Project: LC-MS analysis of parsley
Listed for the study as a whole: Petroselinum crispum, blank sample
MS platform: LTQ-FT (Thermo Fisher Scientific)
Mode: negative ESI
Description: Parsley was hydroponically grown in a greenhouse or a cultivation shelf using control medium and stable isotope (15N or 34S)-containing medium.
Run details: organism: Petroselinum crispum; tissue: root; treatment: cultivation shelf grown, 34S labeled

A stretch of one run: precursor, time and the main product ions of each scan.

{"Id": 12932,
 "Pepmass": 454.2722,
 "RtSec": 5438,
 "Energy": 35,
 "peak_list": [[407.3976,54],[408.3429,1000],[436.1131,68]]}

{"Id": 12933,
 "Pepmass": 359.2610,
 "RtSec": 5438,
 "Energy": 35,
 "peak_list": [[341.3088,1000],[343.2030,32]]}

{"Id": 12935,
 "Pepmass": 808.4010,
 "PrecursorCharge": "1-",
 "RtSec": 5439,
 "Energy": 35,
 "peak_list": [[308.3517,128],[498.4682,97],[528.4018,126],[566.5255,248],[610.4033,248],[624.4692,247],[635.4726,111],[646.5809,244],[653.5775,122],[663.5012,112],[666.6555,98],[685.5513,130],[693.7115,117],[711.5734,88],[718.1788,146],[721.4407,123],[728.4759,341],[736.1622,162],[745.0026,96],[746.4730,323],[754.5553,450],[761.4778,338],[762.6777,270],[764.3495,1000],[772.5029,656],[777.0801,91],[779.7206,106],[790.2421,891]]}

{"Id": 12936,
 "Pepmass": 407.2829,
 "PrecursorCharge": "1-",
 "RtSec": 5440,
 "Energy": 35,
 "peak_list": [[343.4046,74],[389.3364,1000]]}

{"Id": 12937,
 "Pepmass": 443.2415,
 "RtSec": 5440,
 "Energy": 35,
 "peak_list": [[209.1407,74],[223.0696,71],[231.0689,101],[259.1671,234],[269.9313,156],[273.2054,80],[275.2745,110],[277.2898,96],[287.1981,195],[288.1941,307],[289.3464,78],[293.0057,275],[300.0712,106],[327.2329,96],[353.3431,244],[359.2959,220],[374.1027,110],[381.4415,83],[383.1755,64],[387.4722,713],[388.3741,107],[389.3091,104],[397.3800,317],[406.1597,119],[413.2497,61],[425.0092,1000],[426.0438,283],[433.4572,64]]}

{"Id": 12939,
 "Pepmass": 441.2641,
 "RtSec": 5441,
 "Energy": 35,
 "peak_list": [[132.1033,32],[132.9717,88],[161.1559,34],[171.0143,264],[201.0505,46],[215.1618,42],[224.9452,82],[237.2629,80],[241.3045,155],[243.1615,62],[244.9720,69],[251.1904,62],[259.2795,63],[267.9916,69],[269.2359,586],[287.2163,1000],[299.1160,48],[307.3639,79],[325.1429,66],[351.3214,34],[367.7010,56],[379.3962,52],[387.3879,48],[395.2036,200],[397.3449,129],[405.2672,75],[409.5047,44],[423.2065,652]]}

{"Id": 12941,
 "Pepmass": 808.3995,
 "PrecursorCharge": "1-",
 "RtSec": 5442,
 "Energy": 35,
 "peak_list": [[476.2220,112],[524.5094,126],[534.4711,115],[538.6168,168],[567.6165,136],[579.5595,121],[593.5486,124],[610.4910,241],[666.6490,184],[667.5461,108],[680.6420,171],[685.0851,159],[692.5940,333],[696.8517,124],[710.6125,146],[714.2681,136],[728.4047,965],[734.0629,172],[736.5336,699],[746.6227,146],[754.3397,1000],[761.9053,138],[762.6073,126],[763.6633,271],[764.4812,889],[772.5353,353],[789.5337,184],[790.4449,761]]}

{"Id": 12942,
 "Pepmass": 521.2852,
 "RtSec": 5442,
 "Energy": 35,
 "peak_list": [[152.9352,85],[190.2128,39],[259.0381,226],[277.0918,66],[279.1860,1000],[289.8936,45],[293.0963,41],[295.3196,242],[313.1466,38],[329.3334,334],[388.4160,129],[393.3279,62],[394.1044,50],[421.2880,164],[423.7505,115],[433.2551,57],[434.4874,172],[465.4944,98],[467.5355,466],[475.2265,180],[477.3583,322],[478.1125,63],[485.3676,138],[486.3075,98],[487.1822,43],[503.4493,490],[505.6152,40],[506.3479,146]]}

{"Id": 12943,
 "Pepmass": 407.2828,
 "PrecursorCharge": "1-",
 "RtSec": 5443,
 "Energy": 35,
 "peak_list": [[389.3408,1000]]}

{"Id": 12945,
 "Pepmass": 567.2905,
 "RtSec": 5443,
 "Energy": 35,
 "peak_list": [[238.0678,562],[264.1689,101],[270.1399,126],[272.8936,86],[353.4224,179],[376.8610,550],[395.3748,316],[406.0491,202],[413.3522,115],[421.1363,260],[435.0662,189],[465.8680,432],[469.3897,322],[475.1274,240],[478.9263,171],[485.4288,194],[488.4509,68],[491.6850,260],[506.6651,276],[517.3708,324],[521.1566,547],[521.9496,109],[523.2574,504],[535.4266,211],[539.5591,195],[545.0275,71],[549.2145,1000],[550.0313,808]]}

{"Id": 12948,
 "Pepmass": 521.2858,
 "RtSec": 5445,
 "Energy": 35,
 "peak_list": [[217.0735,82],[231.1982,56],[252.2132,47],[269.0029,47],[277.2475,58],[279.1959,1000],[337.2843,80],[388.6818,127],[391.1750,93],[405.0580,47],[424.0362,36],[433.8920,60],[457.1618,38],[467.4792,184],[475.2226,85],[476.3580,146],[478.3826,55],[485.4080,90],[488.8961,31],[493.3875,90],[503.5209,151],[505.2635,40],[515.4294,39]]}

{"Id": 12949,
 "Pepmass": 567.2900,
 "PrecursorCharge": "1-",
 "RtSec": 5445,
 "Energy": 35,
 "peak_list": [[187.0980,257],[217.1082,79],[232.8916,62],[262.2460,100],[279.8592,103],[345.0265,67],[357.3287,142],[369.3503,94],[400.1707,192],[413.0842,75],[419.9314,83],[421.4802,116],[430.0612,171],[437.3685,180],[451.2017,157],[471.1832,149],[483.1448,234],[493.4838,218],[494.9800,88],[504.5569,175],[507.3616,194],[521.8187,114],[523.4203,699],[532.9651,61],[537.6216,410],[539.5482,430],[549.1963,1000],[550.1049,271]]}

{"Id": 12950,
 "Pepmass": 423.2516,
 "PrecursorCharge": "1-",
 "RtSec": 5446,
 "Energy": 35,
 "peak_list": [[149.1280,68],[167.0283,46],[185.0282,234],[189.0283,67],[197.2391,34],[208.1104,59],[252.9903,33],[272.2233,120],[279.2083,169],[293.0694,45],[321.8552,62],[325.3249,37],[332.8117,34],[339.3380,170],[343.2520,136],[352.0291,91],[359.2418,76],[363.1157,82],[377.2831,267],[379.0664,393],[387.2739,163],[389.4644,38],[395.1222,146],[396.0534,80],[403.8625,44],[405.1086,1000],[406.0597,65]]}

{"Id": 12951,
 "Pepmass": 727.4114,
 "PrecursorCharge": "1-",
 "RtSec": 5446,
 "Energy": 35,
 "peak_list": [[209.0367,66],[279.0233,107],[304.1007,74],[356.3571,73],[392.2930,97],[409.3032,91],[447.0914,129],[454.2749,73],[455.1530,337],[456.0102,91],[471.9428,73],[475.2296,158],[514.4239,153],[527.4041,220],[569.2111,120],[584.1313,106],[612.5324,213],[613.7092,142],[647.2474,108],[656.4921,143],[681.3090,290],[682.2067,1000],[682.8312,327],[691.6444,91],[692.3399,105],[709.3636,299],[710.5152,400],[713.8508,144]]}

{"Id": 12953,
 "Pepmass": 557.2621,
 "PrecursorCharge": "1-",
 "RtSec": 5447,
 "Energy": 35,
 "peak_list": [[277.1157,30],[279.1806,1000],[521.1749,80]]}

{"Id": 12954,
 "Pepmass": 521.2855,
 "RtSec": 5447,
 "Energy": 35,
 "peak_list": [[217.2578,158],[228.1483,38],[229.1183,35],[279.1599,1000],[333.9673,84],[336.3449,46],[339.1292,52],[356.3594,31],[384.7912,85],[388.3763,49],[391.3607,84],[406.9921,82],[421.1683,31],[433.3130,48],[447.8115,87],[457.3234,36],[463.5644,34],[465.4364,99],[467.4432,440],[475.0798,157],[477.4500,36],[480.2065,55],[485.2916,42],[486.5080,35],[494.6661,59],[502.4465,304],[503.4915,454],[505.0821,126]]}

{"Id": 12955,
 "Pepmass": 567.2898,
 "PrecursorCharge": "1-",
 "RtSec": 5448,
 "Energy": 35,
 "peak_list": [[177.1083,122],[235.1229,133],[282.0659,55],[285.0801,192],[293.1094,58],[309.1310,36],[345.0248,54],[352.2495,154],[395.3960,33],[411.1195,56],[423.3634,47],[461.6758,66],[463.2034,111],[473.6665,84],[497.3866,248],[505.4634,168],[508.0379,139],[520.8623,304],[523.4391,1000],[531.7254,44],[539.3016,160],[548.3091,65],[549.2452,346],[550.0295,645],[551.7458,33],[552.5344,131]]}

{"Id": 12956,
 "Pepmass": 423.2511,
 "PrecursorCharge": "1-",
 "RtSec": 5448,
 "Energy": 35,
 "peak_list": [[153.1003,121],[155.1264,88],[166.8025,131],[171.0832,74],[175.0448,62],[184.9002,280],[269.2133,68],[303.0563,53],[309.0766,155],[319.3813,82],[334.9157,69],[340.3994,192],[341.1745,78],[345.2663,42],[349.3986,62],[353.0725,81],[355.2648,55],[360.2802,51],[364.1847,99],[376.2199,30],[377.2121,308],[379.0536,312],[387.1090,329],[404.0877,39],[405.2281,1000]]}

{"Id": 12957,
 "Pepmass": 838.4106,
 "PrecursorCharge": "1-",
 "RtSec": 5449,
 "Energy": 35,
 "peak_list": [[455.3380,315],[478.3047,252],[493.2087,173],[515.1973,433],[552.5304,182],[556.3564,205],[563.2712,200],[565.5981,288],[568.3804,301],[574.3494,251],[580.3909,275],[586.1318,260],[610.2979,363],[627.3494,642],[631.8207,286],[666.3974,205],[673.4922,162],[726.6700,338],[752.5285,168],[776.5864,179],[790.9962,518],[791.7761,682],[793.2919,251],[794.4080,1000],[806.0119,269],[810.3419,337],[819.5862,220],[820.6247,936]]}

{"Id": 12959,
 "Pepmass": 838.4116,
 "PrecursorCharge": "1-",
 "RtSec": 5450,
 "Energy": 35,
 "peak_list": [[308.2398,215],[321.2030,160],[339.3328,536],[378.4244,551],[463.3010,367],[490.5252,267],[504.1042,321],[512.0853,213],[586.5596,463],[620.1910,369],[641.7112,172],[657.1506,427],[718.5552,625],[734.4200,221],[742.6797,309],[744.3951,213],[757.6927,385],[766.4703,393],[776.4769,315],[783.7971,184],[791.6589,977],[792.5261,285],[793.5057,352],[794.5449,373],[800.5037,266],[802.5573,429],[815.5378,246],[820.1927,1000]]}

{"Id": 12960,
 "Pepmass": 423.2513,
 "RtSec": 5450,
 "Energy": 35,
 "peak_list": [[255.2412,1000]]}

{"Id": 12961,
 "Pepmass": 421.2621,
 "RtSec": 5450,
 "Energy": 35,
 "peak_list": [[171.0794,40],[215.1943,43],[229.1447,53],[255.0722,80],[268.2582,126],[283.0712,105],[293.2195,44],[294.2916,70],[309.0676,262],[323.2779,78],[327.2730,34],[330.6535,85],[333.3904,73],[336.9126,59],[339.2229,593],[343.3521,115],[347.1789,101],[351.2479,43],[352.9932,266],[357.3156,311],[365.3669,53],[373.1838,45],[374.9549,445],[376.0447,48],[377.1420,298],[403.1880,1000],[405.2744,101],[416.2763,38]]}

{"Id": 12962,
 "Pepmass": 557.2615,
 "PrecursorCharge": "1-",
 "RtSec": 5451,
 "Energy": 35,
 "peak_list": [[260.1494,54],[277.2084,90],[279.2227,1000],[280.1579,652],[327.1631,60],[373.3739,45],[396.2769,49],[411.9359,38],[418.3009,61],[452.5056,81],[462.2294,31],[480.4696,76],[489.2665,38],[490.0629,80],[495.5997,44],[498.1396,43],[512.2014,36],[513.9688,36],[522.0693,309],[524.3207,59],[540.0711,197],[543.9337,41]]}

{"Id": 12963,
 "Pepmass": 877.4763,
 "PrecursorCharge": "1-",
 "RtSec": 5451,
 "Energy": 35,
 "peak_list": [[420.1194,451],[453.3594,136],[461.0757,199],[575.5765,235],[593.3605,625],[595.2719,299],[611.6058,140],[623.1183,647],[624.1779,186],[655.4069,112],[659.4630,170],[772.4410,425],[780.6605,255],[789.1412,492],[793.1382,289],[813.1186,1000],[816.2668,308],[822.8392,390],[831.3957,390],[832.8210,532],[841.2452,377],[845.4675,216],[846.1373,176],[848.9085,110],[859.4733,140],[860.1416,141],[860.7864,109],[869.0443,125]]}

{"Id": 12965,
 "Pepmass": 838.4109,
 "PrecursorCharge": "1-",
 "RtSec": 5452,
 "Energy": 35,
 "peak_list": [[255.1653,76],[331.2996,69],[385.2947,65],[420.3187,349],[450.4899,129],[531.3671,69],[538.5368,94],[539.5461,85],[547.4974,127],[555.4822,121],[595.6305,98],[624.5491,109],[632.5663,131],[657.1073,119],[710.3459,69],[737.5443,164],[740.3348,89],[777.6072,98],[778.6258,105],[782.4569,318],[785.4796,85],[791.5812,1000],[792.8620,409],[794.3542,239],[803.7547,63],[808.9992,146],[820.2203,521],[820.8939,124]]}

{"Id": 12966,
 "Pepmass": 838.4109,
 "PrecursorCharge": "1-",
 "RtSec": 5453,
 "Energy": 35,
 "peak_list": [[293.3210,89],[308.3616,75],[325.2517,127],[412.1339,56],[460.6927,153],[477.4181,62],[530.4044,98],[535.6816,66],[545.7697,45],[632.4925,393],[678.8716,91],[692.2292,172],[712.4022,82],[717.4611,297],[733.4809,49],[750.0599,53],[767.2318,140],[776.2202,120],[792.0430,198],[792.7092,1000],[793.7083,143],[795.2495,204],[804.1268,64],[806.6068,49],[809.2629,244],[811.5549,114],[813.7626,346],[821.6760,729]]}

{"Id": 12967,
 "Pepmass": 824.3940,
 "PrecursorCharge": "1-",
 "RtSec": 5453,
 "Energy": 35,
 "peak_list": [[440.6693,36],[600.8453,31],[607.6757,73],[664.5280,51],[708.4484,51],[725.7820,58],[726.5820,367],[728.6180,49],[744.4727,631],[761.2365,38],[762.3936,122],[763.1860,55],[770.4068,107],[779.8962,232],[780.5474,1000],[791.5474,32],[806.2119,280],[806.9483,59]]}

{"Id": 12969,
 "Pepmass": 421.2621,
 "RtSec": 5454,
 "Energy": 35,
 "peak_list": [[193.1234,156],[268.2989,32],[273.1719,87],[279.0743,88],[291.2784,40],[307.2301,32],[321.3778,31],[325.2729,86],[339.2922,318],[341.3642,274],[353.0068,92],[354.0595,45],[357.2269,455],[359.0334,132],[375.0451,1000],[377.1865,219],[377.9827,94],[387.0319,49],[390.8811,87],[393.2640,115],[401.4645,76],[403.3323,807],[404.1882,219],[406.2501,194],[407.1882,100]]}

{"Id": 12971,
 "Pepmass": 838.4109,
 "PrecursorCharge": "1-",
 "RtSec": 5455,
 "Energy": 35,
 "peak_list": [[308.2104,450],[343.1780,172],[419.3570,236],[467.2798,382],[495.4105,252],[501.5298,343],[561.4987,213],[580.7910,189],[593.4885,173],[625.3582,383],[639.2701,174],[675.8560,220],[677.5345,382],[693.4038,421],[694.9761,318],[701.4037,272],[715.3884,206],[743.0403,301],[758.2210,535],[764.0699,270],[771.2336,181],[775.7010,209],[776.8383,433],[792.7238,596],[795.4368,827],[820.5577,570],[821.5284,1000],[824.8438,264]]}

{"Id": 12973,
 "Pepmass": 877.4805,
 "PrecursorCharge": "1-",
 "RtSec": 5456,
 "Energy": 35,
 "peak_list": [[479.0674,108],[489.3449,288],[511.5706,119],[528.5499,156],[587.9977,181],[592.2842,157],[619.2614,152],[683.3664,229],[688.1793,193],[693.3594,105],[703.3672,74],[738.1594,297],[763.1284,105],[769.8201,294],[777.8801,336],[784.1992,120],[789.2916,296],[812.9655,504],[815.2144,177],[821.1141,188],[831.2994,960],[833.3823,175],[840.5200,77],[849.2858,1000],[858.7285,409],[859.4898,104],[860.5148,310],[872.6794,189]]}

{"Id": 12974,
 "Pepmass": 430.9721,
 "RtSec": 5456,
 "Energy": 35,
 "peak_list": [[148.8632,112],[153.0179,187],[168.9628,562],[231.1886,214],[256.2799,133],[257.0554,121],[269.1870,249],[281.0928,638],[295.1600,80],[301.1755,95],[311.2680,96],[325.8630,142],[340.3892,236],[358.6508,101],[368.6541,77],[372.3439,219],[384.9908,179],[386.2312,391],[387.2741,329],[391.1916,66],[399.3352,138],[400.3561,195],[403.2698,148],[411.3620,415],[412.4653,1000],[413.4238,497],[414.0710,79],[415.0205,120]]}

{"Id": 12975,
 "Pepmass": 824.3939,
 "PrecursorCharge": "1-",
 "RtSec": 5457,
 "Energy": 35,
 "peak_list": [[494.4518,35],[564.0580,42],[574.3578,50],[621.6974,68],[651.5765,43],[664.4000,77],[682.5209,56],[687.2701,41],[700.8214,156],[708.5995,81],[716.4618,46],[726.3996,490],[728.6191,72],[744.3540,866],[762.5117,108],[763.4800,32],[770.3950,90],[780.3510,1000],[786.7454,31],[788.5869,65],[806.1865,394],[806.8763,52]]}

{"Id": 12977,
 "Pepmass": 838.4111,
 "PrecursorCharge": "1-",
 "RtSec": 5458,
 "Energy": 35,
 "peak_list": [[253.9422,181],[258.7589,236],[306.2733,150],[392.3078,459],[427.4695,147],[440.9224,278],[463.3638,190],[495.3518,412],[499.4097,137],[508.2588,390],[509.3248,193],[528.2079,230],[531.5766,151],[581.3957,285],[671.4360,211],[685.3228,204],[712.8477,391],[736.4138,174],[740.0331,122],[751.1086,226],[775.4809,294],[792.4045,1000],[793.7531,235],[795.5240,821],[802.4410,159],[821.9395,216],[823.7058,172],[831.3320,425]]}

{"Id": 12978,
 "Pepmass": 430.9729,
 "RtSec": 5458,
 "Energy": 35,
 "peak_list": [[143.9884,90],[152.8039,114],[168.9321,578],[179.2254,100],[259.2554,85],[269.2163,408],[281.0642,1000],[298.2457,281],[324.3882,86],[325.3337,188],[326.3204,83],[336.3287,91],[339.2022,96],[340.2063,79],[343.2395,85],[360.1925,73],[368.2214,238],[370.4488,153],[384.0824,149],[385.0367,104],[386.1605,379],[398.0324,160],[399.4355,135],[400.3898,89],[402.7359,87],[412.2877,453],[413.3351,345],[415.3391,135]]}

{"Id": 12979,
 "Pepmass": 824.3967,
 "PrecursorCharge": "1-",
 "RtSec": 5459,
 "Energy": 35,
 "peak_list": [[497.5319,36],[516.7843,46],[555.5636,33],[600.5688,68],[623.5828,34],[690.3846,40],[708.3781,43],[714.2514,33],[726.3332,332],[726.9877,34],[728.6105,44],[744.4942,642],[762.0911,112],[762.7625,36],[763.4577,40],[770.4385,83],[777.9258,52],[779.5002,85],[780.3956,1000],[788.2366,126],[806.5087,252]]}

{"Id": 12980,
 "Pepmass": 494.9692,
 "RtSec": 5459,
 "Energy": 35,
 "peak_list": [[255.2452,231],[256.2203,35],[431.0933,1000]]}

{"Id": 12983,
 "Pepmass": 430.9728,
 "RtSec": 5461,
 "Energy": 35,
 "peak_list": [[152.9570,131],[157.0832,79],[169.0480,1000],[230.9059,246],[259.1689,111],[269.1018,104],[281.0648,917],[282.1823,118],[325.0837,101],[326.2975,113],[328.9946,155],[339.3556,197],[350.3809,84],[356.3032,129],[358.1466,85],[371.1464,112],[384.1262,80],[385.7147,153],[386.6683,163],[387.4641,172],[395.0184,208],[399.1894,77],[400.3648,272],[410.8353,169],[412.3620,709],[413.4249,476],[414.3531,135],[415.2975,85]]}

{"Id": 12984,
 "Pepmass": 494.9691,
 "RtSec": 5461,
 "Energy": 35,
 "peak_list": [[255.2559,219],[256.2771,34],[431.1076,1000]]}

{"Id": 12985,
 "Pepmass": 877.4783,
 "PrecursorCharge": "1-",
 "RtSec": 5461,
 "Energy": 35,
 "peak_list": [[407.4277,260],[418.5039,293],[458.2356,306],[478.1204,717],[489.3962,251],[528.3347,330],[581.7287,491],[621.7547,307],[641.5446,285],[717.9678,296],[735.5164,245],[754.4029,436],[762.0955,306],[787.4965,293],[789.9037,446],[793.5703,602],[808.7268,585],[813.0287,1000],[815.4995,792],[819.1462,514],[831.0961,525],[833.2597,765],[839.6462,327],[842.4763,246],[855.2142,360],[859.2719,899],[860.0380,550],[872.2211,248]]}

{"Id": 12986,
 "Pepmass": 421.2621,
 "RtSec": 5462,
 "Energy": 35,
 "peak_list": [[153.1523,70],[205.1859,88],[215.1564,62],[234.8433,75],[271.1822,171],[277.1483,161],[278.9982,89],[295.0651,63],[321.3187,139],[325.3197,440],[339.2684,357],[341.2046,115],[342.9479,253],[346.3558,76],[351.3292,95],[352.9392,207],[356.0544,74],[357.3799,342],[363.3757,138],[374.8450,1000],[376.6709,422],[378.2521,85],[379.4444,69],[384.9441,99],[389.4614,67],[393.3633,152],[402.6536,75],[403.3481,797]]}

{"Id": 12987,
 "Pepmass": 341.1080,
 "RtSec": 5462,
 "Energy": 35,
 "peak_list": [[100.9810,53],[112.8931,71],[118.9654,60],[130.9886,56],[142.9935,68],[160.9926,97],[170.9387,53],[171.9529,47],[179.0006,633],[181.2171,34],[184.1646,45],[207.1484,42],[207.9698,107],[255.0051,83],[257.1230,56],[279.2446,114],[286.9586,32],[295.1273,87],[297.2361,158],[305.3731,63],[313.3055,50],[323.3069,1000],[325.2195,287]]}

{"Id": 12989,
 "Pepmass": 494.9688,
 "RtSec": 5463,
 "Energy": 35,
 "peak_list": [[255.2738,286],[431.0993,1000]]}

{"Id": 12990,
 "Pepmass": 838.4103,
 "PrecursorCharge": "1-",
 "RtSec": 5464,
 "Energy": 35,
 "peak_list": [[308.1747,663],[377.2634,169],[399.2816,280],[495.2183,180],[554.3953,241],[583.2502,762],[586.2936,254],[589.2512,201],[607.4068,660],[693.3489,643],[707.7036,168],[713.4109,898],[723.7060,351],[725.8230,254],[734.5776,332],[742.0451,385],[743.9828,366],[779.5944,388],[781.5793,550],[794.2706,254],[795.1473,165],[796.4180,208],[801.0633,258],[809.7379,512],[821.6465,1000],[822.3305,364],[823.3858,298],[825.3519,485]]}

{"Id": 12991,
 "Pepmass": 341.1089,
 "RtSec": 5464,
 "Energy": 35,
 "peak_list": [[101.0112,36],[112.9230,53],[118.9160,113],[142.8894,197],[160.9480,165],[178.9502,642],[183.0000,63],[184.0210,56],[208.1181,30],[216.1675,62],[255.2146,71],[265.3237,35],[269.3308,32],[272.1433,47],[272.9677,31],[281.2883,43],[285.1064,37],[297.1458,232],[298.2866,32],[299.0603,77],[305.3304,69],[311.0115,45],[312.2816,54],[313.2883,73],[322.2345,232],[323.2128,1000],[324.2816,110],[325.2965,366]]}

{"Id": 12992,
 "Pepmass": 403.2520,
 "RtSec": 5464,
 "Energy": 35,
 "peak_list": [[199.0638,127],[213.2672,42],[219.2696,84],[234.8179,50],[277.2356,55],[281.0745,56],[289.2405,111],[311.1593,38],[317.0047,37],[321.3443,52],[339.2825,516],[343.1686,116],[347.3505,37],[357.2018,240],[359.1366,284],[373.7607,75],[385.1250,980],[386.3749,64],[387.3873,1000]]}

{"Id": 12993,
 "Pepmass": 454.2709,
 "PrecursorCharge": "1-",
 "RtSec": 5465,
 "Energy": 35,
 "peak_list": [[407.3686,48],[408.3595,1000],[435.9864,53]]}

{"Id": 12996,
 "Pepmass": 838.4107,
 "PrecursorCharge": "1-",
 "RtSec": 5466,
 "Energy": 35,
 "peak_list": [[362.0345,211],[405.1215,196],[435.4722,141],[472.6531,147],[482.0446,410],[491.5832,201],[494.2055,156],[496.2571,136],[580.4822,336],[585.3494,517],[588.8655,397],[620.4139,263],[634.3085,347],[638.5789,167],[660.1535,164],[674.5569,217],[678.3952,198],[744.0508,183],[757.8851,296],[771.5399,335],[783.6284,136],[790.6934,166],[793.4820,457],[796.7435,645],[821.4775,210],[822.7093,1000],[823.7371,503],[826.3142,470]]}

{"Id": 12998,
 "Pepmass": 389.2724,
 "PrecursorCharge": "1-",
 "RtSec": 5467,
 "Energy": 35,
 "peak_list": [[343.2161,52],[371.3025,1000],[372.2899,161],[373.3766,157]]}

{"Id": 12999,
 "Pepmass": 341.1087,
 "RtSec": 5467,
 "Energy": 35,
 "peak_list": [[113.0396,234],[118.9439,203],[143.0409,180],[145.0631,31],[160.9400,205],[174.1391,36],[178.9717,797],[184.1434,33],[208.0027,116],[210.9626,52],[213.1760,35],[255.1703,73],[259.0704,34],[277.1417,35],[279.3109,141],[285.1976,46],[287.1768,60],[291.0348,60],[294.9899,110],[297.1832,229],[313.0641,41],[321.2579,36],[323.3070,1000],[324.3639,155],[325.3320,288]]}

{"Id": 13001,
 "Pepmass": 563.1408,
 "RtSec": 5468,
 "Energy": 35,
 "peak_list": [[269.1097,1000],[431.2632,222],[443.2474,57]]}

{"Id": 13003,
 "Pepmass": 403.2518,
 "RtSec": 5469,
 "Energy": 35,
 "peak_list": [[145.0501,37],[153.0082,90],[205.2599,35],[233.2281,36],[247.2888,32],[249.1855,33],[265.2294,114],[287.1836,83],[296.1050,33],[304.7637,31],[306.1901,41],[321.3377,34],[339.2236,354],[341.3621,57],[342.9419,60],[357.1018,364],[359.3811,193],[366.9238,126],[385.1649,1000],[387.3192,360],[388.1281,67],[397.4891,92]]}
